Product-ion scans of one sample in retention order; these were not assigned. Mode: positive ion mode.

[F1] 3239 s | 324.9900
m/z (Th)	norm. int.
213.0936	94
265.1526	198
267.1876	114
280.3243	123
283.1096	105
289.3232	213
293.1804	107
306.2886	135
307.2412	1000
308.2381	155

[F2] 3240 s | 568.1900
m/z (Th)	norm. int.
312.0983	95
313.2103	105
330.2819	198
504.6011	321
505.4387	490
506.3800	89
522.6664	151
523.3200	1000
549.3926	158
550.6027	715

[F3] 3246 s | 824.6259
m/z (Th)	norm. int.
183.9761	435
185.0539	72
627.5378	83
639.5433	80
683.6500	54
743.6201	35
764.4061	40
765.6290	179
766.5813	1000
806.5205	229

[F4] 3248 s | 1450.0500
m/z (Th)	norm. int.
692.6344	57
716.5754	868
718.7206	123
730.6133	187
732.7235	76
733.7429	55
734.6439	1000
748.5516	153
758.6462	76
1391.1698	58

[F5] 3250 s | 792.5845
m/z (Th)	norm. int.
184.0120	1000
526.3881	33
651.5535	598
734.5756	150

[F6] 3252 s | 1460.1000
m/z (Th)	norm. int.
692.6312	1000
693.6511	708
694.7262	662
706.7363	365
718.8723	434
742.6334	563
767.6738	782
768.7437	694
782.7651	481
858.7025	304

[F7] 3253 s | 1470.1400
m/z (Th)	norm. int.
734.6593	610
735.6281	1000
736.6063	536
748.6554	83
749.6569	153
750.6389	89
918.6783	68
919.6780	51
1411.1329	58

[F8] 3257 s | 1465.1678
m/z (Th)	norm. int.
731.6179	572
734.5920	664
748.6377	84
917.6221	1000

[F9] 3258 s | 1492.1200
m/z (Th)	norm. int.
698.5728	34
734.5736	842
748.6304	139
756.5688	112
757.6172	190
758.5797	1000
772.6240	147
917.6207	56
941.7531	59
1433.2147	64

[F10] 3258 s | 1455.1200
m/z (Th)	norm. int.
719.7078	166
720.6187	671
721.5793	739
734.6030	1000
735.6061	886
736.6874	201
737.6353	107
748.7469	102
749.7471	212
1396.1483	134

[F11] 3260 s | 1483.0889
m/z (Th)	norm. int.
718.7260	475
734.6719	697
735.7222	203
736.6000	265
747.7168	228
748.6727	380
749.6677	628
750.6515	1000
766.6947	482
768.7250	432

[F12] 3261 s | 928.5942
m/z (Th)	norm. int.
358.2676	365
478.3774	367
612.4362	288
655.6063	249
734.9127	447
804.7705	396
854.6979	462
869.5486	463
885.5433	269
910.9999	1000

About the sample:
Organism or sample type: Mus musculus
Mass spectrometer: LTQ Orbitrap Velos
Method: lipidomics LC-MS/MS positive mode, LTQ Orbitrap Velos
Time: 7 days
Material: lung
Dataset: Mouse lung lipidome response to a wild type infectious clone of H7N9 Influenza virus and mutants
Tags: omics, lipidomics, H7N9
